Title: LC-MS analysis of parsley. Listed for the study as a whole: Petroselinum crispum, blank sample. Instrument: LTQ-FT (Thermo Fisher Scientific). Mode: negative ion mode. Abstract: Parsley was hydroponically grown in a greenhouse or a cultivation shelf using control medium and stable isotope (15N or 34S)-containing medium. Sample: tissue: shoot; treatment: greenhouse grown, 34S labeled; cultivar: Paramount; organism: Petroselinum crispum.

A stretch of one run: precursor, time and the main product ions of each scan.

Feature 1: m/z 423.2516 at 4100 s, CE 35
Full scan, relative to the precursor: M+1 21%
mass/charge  INTENSITY
255.3200     100

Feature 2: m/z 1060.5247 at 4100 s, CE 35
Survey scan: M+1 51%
mass/charge  INTENSITY
306.0913     71
929.2903     25
931.5029     20
973.5850     36
998.1991     67
1013.7390    84
1014.7865    29
1024.1544    26
1024.7859    16
1042.3358    100

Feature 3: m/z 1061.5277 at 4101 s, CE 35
mass/charge  INTENSITY
306.0448     32
307.1076     29
787.6698     26
931.9598     22
974.1169     23
981.5498     24
998.8398     18
999.6208     40
1014.8354    100
1043.3667    79

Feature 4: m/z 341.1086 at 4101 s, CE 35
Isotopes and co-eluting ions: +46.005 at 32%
mass/charge  INTENSITY
113.0799     21
118.9938     14
131.0837     13
142.9511     13
160.9416     18
179.0420     100
295.2539     15
297.1950     15
323.3312     98
325.0901     24

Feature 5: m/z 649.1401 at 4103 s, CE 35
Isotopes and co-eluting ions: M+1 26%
mass/charge  INTENSITY
605.1279     100

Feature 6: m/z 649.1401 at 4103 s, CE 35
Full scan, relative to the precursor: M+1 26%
mass/charge  INTENSITY
471.4205     8
571.5431     8
575.7198     4
586.6269     5
604.2591     8
605.4449     8
606.1712     4
607.1774     100
631.0399     4
632.1710     10

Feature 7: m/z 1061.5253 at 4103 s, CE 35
mass/charge  INTENSITY
306.1026     93
307.0793     22
726.3840     22
843.1488     21
974.3728     26
999.2148     70
1014.9867    88
1025.5925    63
1043.0284    91
1043.6953    100

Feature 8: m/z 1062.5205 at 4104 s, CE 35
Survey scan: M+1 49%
mass/charge  INTENSITY
308.0386     22
309.1318     25
729.1271     15
779.7956     41
877.5487     13
1002.3157    97
1010.3837    17
1020.1218    21
1028.3813    53
1046.4941    100

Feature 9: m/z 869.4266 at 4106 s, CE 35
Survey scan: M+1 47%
mass/charge  INTENSITY
270.1192     8
488.4233     4
506.2634     17
619.4476     5
637.2958     5
738.2874     23
782.4119     100
808.4026     8
825.3073     15
851.4307     15

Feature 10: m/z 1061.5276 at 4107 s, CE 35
mass/charge  INTENSITY
306.1312     71
307.1429     17
375.2993     17
981.5881     15
999.2751     27
1014.5002    88
1015.2742    46
1016.0620    23
1025.2296    31
1043.4364    100

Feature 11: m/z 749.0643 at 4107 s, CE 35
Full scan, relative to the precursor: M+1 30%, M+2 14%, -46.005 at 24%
mass/charge  INTENSITY
495.1233     12
542.9031     8
605.5042     10
622.8484     9
633.5186     12
702.4803     21
703.6935     100
704.6779     9
713.1594     6
728.0759     8

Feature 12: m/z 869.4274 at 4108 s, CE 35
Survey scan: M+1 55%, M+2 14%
mass/charge  INTENSITY
270.1383     10
506.3315     26
619.3900     5
637.2150     5
738.3323     18
764.2411     6
782.3364     100
808.4128     6
825.2304     14
851.5320     5

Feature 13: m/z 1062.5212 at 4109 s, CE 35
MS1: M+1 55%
mass/charge  INTENSITY
308.2612     74
309.1454     30
310.3813     38
789.9388     11
826.2209     12
989.3477     17
1002.2899    96
1020.0186    25
1028.3864    67
1046.2238    100

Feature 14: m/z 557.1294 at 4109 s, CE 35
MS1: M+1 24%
mass/charge  INTENSITY
227.1187     3
513.1630     100
539.1089     4

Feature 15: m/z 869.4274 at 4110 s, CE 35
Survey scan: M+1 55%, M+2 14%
mass/charge  INTENSITY
270.2164     8
506.2656     17
507.2247     15
533.3348     6
739.4255     21
782.8414     50
783.5117     100
808.5153     6
826.2656     22
852.4752     12

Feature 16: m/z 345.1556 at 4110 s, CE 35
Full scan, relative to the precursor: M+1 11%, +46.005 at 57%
mass/charge  INTENSITY
159.0455     9
160.9912     63
165.1746     7
183.1399     100
260.9053     6
267.1069     7
280.9495     82
301.2205     25
309.2251     12
327.2590     77

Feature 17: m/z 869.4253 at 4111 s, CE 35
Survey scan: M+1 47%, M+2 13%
mass/charge  INTENSITY
270.3117     16
488.2087     4
506.2604     37
637.3419     8
738.4379     32
781.8041     12
782.5082     100
808.1636     8
825.2982     19
851.2599     9

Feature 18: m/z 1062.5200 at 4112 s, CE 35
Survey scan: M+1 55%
mass/charge  INTENSITY
309.8798     100
596.4954     18
733.5759     30
839.0687     25
960.7345     33
1002.4139    68
1010.7317    35
1020.5759    69
1028.2915    53
1046.4042    40

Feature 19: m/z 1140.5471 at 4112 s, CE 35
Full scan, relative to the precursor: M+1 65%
mass/charge  INTENSITY
823.6041     4
849.5100     7
867.3890     100
954.4758     5
1011.4540    42
1047.2714    6
1096.6577    4
1104.4547    5
1122.4536    81
1123.6417    4

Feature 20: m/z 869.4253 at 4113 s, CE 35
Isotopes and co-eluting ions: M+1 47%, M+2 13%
mass/charge  INTENSITY
330.3807     17
489.3120     8
506.3640     20
507.1595     13
533.1287     9
739.4246     19
783.4228     100
810.4224     8
826.3312     18
827.8893     9

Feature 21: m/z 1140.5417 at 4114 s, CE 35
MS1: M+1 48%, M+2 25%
mass/charge  INTENSITY
849.5858     7
867.4625     100
1011.5359    41
1047.4189    6
1078.3234    5
1096.5857    5
1104.4946    6
1122.4509    73

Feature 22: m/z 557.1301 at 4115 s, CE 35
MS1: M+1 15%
mass/charge  INTENSITY
513.2339     100
534.7590     5

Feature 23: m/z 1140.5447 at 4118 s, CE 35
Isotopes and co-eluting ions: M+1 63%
mass/charge  INTENSITY
545.4021     4
849.4275     5
867.3790     100
1011.4536    57
1047.3527    12
1078.2095    4
1095.7373    7
1096.4778    6
1121.7927    4
1122.4899    92

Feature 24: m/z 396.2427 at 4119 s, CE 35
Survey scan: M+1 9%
mass/charge  INTENSITY
182.0422     10
336.3080     100

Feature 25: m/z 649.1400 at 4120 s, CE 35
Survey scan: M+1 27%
mass/charge  INTENSITY
307.1307     5
413.4504     7
464.8880     6
473.3569     5
570.5110     8
573.5905     9
604.4100     7
606.1993     100
611.9382     5
631.4117     11

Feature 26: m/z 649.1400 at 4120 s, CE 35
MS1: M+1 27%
mass/charge  INTENSITY
314.9822     19
489.3083     29
516.3823     11
604.3937     22
605.3811     21
607.2827     100
621.2642     12
629.7532     12
632.0103     33
635.2079     12

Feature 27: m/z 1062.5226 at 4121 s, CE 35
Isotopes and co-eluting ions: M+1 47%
mass/charge  INTENSITY
308.0589     74
403.0213     14
789.0983     13
933.3051     15
982.3960     20
1000.3580    85
1008.2649    12
1015.6057    26
1026.3032    24
1044.1869    100

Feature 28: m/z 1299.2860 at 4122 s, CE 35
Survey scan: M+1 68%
mass/charge  INTENSITY
472.9297     9
605.2881     100
963.5841     9
1137.1863    8
1210.5576    6
1251.2887    5
1268.5842    4
1281.6759    8

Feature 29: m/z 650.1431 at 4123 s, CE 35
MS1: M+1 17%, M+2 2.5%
mass/charge  INTENSITY
535.8724     14
559.4106     13
588.2455     9
604.4527     14
605.1281     9
606.2415     100
613.3375     13
614.4599     9
629.8546     9
632.6953     8

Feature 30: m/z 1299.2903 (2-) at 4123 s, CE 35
mass/charge  INTENSITY
537.1954     56
1273.3374    100
1280.3643    47

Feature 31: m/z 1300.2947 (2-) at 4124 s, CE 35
mass/charge  INTENSITY
605.5278     15
945.5417     26
970.0139     10
990.4431     29
1027.3192    12
1065.2418    20
1101.2247    10
1255.4111    8
1270.3619    100
1281.6692    19

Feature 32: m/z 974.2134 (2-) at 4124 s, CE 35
mass/charge  INTENSITY
311.9068     20
382.5802     20
455.2720     26
631.1481     26
661.4443     20
847.5490     100
886.4185     35
887.6609     45
912.9324     22
930.6678     35

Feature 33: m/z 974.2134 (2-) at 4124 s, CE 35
mass/charge  INTENSITY
562.9681     17
825.2836     29
866.6050     25
912.4819     33
915.4050     100
922.4852     13
929.9126     46
930.5336     20
956.4402     36
1012.4922    35

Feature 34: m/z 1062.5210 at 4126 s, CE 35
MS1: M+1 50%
mass/charge  INTENSITY
308.1942     69
933.3809     23
975.2744     17
976.0037     16
1000.4683    30
1008.3461    30
1015.7875    54
1018.5186    14
1026.2073    49
1044.3617    100

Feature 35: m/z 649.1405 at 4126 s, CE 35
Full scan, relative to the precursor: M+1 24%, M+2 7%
mass/charge  INTENSITY
310.0378     6
473.4595     15
541.4161     5
543.7062     8
567.8968     5
589.3942     6
603.7552     5
606.1545     100
632.3832     8
636.1910     5

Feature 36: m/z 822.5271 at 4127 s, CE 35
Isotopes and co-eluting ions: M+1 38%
mass/charge  INTENSITY
762.4234     100

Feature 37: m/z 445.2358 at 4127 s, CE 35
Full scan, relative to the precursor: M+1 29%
mass/charge  INTENSITY
277.2783     100
381.1182     10
401.3202     11

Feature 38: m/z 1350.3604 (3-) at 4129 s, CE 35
mass/charge  INTENSITY
484.1865     6
617.3328     17
1229.4401    25
1323.6383    21
1329.5740    100
1331.9807    17
1708.0668    18
1758.2079    15

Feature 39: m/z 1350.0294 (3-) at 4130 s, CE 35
mass/charge  INTENSITY
1228.9331    23
1232.7190    48
1287.4226    14
1305.5747    42
1309.2021    40
1313.6738    54
1317.2231    28
1322.7345    12
1323.5806    95
1742.9464    100

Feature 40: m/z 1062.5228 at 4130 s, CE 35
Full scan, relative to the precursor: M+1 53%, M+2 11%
mass/charge  INTENSITY
308.2717     21
925.4452     12
933.5846     21
1000.3738    63
1008.2291    21
1015.7249    22
1017.6464    12
1026.2599    22
1041.7671    10
1044.3115    100

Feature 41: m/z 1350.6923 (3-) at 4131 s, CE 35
mass/charge  INTENSITY
1234.1969    10
1306.3948    9
1320.1415    92
1324.2119    70
1327.7896    20
1329.7161    100
1334.1849    49

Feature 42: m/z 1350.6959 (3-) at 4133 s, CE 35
mass/charge  INTENSITY
1205.4907    17
1218.8474    36
1229.2704    100
1320.1409    50
1323.9103    30
1326.2080    30
1329.5444    23
1335.5881    40

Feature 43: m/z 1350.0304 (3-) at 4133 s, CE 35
mass/charge  INTENSITY
454.4015     6
701.2267     4
947.4624     7
1319.6293    15
1324.6334    22
1326.9543    21
1329.3936    100
1543.3375    4
1751.0184    4

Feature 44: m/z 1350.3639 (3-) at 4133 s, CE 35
mass/charge  INTENSITY
1220.7283    7
1317.6602    11
1319.9285    7
1325.4937    10
1329.5706    100
1330.2103    9
1331.3595    16
1826.5081    12

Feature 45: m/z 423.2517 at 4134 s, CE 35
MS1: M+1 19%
mass/charge  INTENSITY
255.2613     100

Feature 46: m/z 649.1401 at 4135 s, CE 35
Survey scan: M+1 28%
mass/charge  INTENSITY
605.1751     100

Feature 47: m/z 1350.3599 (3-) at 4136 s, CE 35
mass/charge  INTENSITY
783.4860     27
1170.4171    13
1267.0825    14
1307.7096    41
1310.1716    32
1323.0510    38
1323.6564    58
1325.1147    100
1329.6398    72
1331.6848    27

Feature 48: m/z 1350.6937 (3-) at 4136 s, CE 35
mass/charge  INTENSITY
1129.2705    5
1293.1301    7
1306.4393    14
1320.0714    9
1322.9054    30
1323.9849    23
1329.7366    100
1350.7081    8
1791.1862    10

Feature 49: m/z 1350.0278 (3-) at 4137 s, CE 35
mass/charge  INTENSITY
423.4547     16
769.6271     9
928.3146     18
1322.2045    17
1324.6265    19
1325.7722    42
1328.0056    100
1329.3173    52

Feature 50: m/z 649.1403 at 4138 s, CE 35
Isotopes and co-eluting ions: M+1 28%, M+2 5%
mass/charge  INTENSITY
605.2211     100

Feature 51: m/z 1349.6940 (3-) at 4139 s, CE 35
mass/charge  INTENSITY
849.9966     7
1133.0435    11
1312.4753    22
1318.1829    11
1321.6211    100
1324.3630    35
1329.0587    39
1331.6371    12

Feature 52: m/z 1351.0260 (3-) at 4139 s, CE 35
mass/charge  INTENSITY
1246.6143    12
1290.6115    11
1321.1643    37
1322.0515    44
1328.1272    34
1330.3198    100
1335.9988    52
1819.7577    9

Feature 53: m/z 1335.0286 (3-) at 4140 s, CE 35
mass/charge  INTENSITY
1295.0869    20
1299.1151    8
1299.8777    21
1304.4312    6
1305.1003    33
1309.1213    15
1309.7516    100
1314.1912    19
1319.0100    6
1319.6493    16

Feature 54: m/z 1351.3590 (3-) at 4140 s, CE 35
mass/charge  INTENSITY
687.9904     10
1231.9072    18
1307.0125    37
1311.9185    26
1316.9579    26
1321.8782    100
1325.8185    33
1326.8479    49
1335.5164    10
1336.5195    28

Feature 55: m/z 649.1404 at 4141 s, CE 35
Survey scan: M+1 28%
mass/charge  INTENSITY
605.1452     100

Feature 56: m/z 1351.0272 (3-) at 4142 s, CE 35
mass/charge  INTENSITY
734.3775     16
1007.0072    12
1020.6780    26
1263.0417    16
1306.2697    67
1320.0929    49
1321.4270    100
1325.3970    56
1327.2079    13
1328.1289    24

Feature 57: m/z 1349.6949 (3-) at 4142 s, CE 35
mass/charge  INTENSITY
697.8553     16
1115.3928    11
1262.4767    74
1305.2054    12
1321.7942    100
1323.1890    31
1323.9045    31
1326.4392    48
1334.6428    30
1763.7537    17

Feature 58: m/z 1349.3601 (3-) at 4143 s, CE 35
mass/charge  INTENSITY
987.8514     13
1110.6870    16
1230.5752    8
1318.3540    17
1319.7140    14
1321.2872    100
1321.9182    39
1323.7136    12
1326.2491    8
1355.6045    33

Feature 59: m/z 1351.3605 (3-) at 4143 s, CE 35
mass/charge  INTENSITY
1093.5911    56
1150.8860    10
1185.3511    12
1306.5273    14
1321.4592    100
1322.3641    30
1327.0010    22
1330.4355    9
1335.9457    56
1783.2020    10

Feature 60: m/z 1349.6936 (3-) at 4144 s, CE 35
mass/charge  INTENSITY
1032.2936    13
1288.8525    10
1299.8610    20
1312.3420    19
1322.1239    100
1324.0303    40
1326.2667    37
1329.0347    5
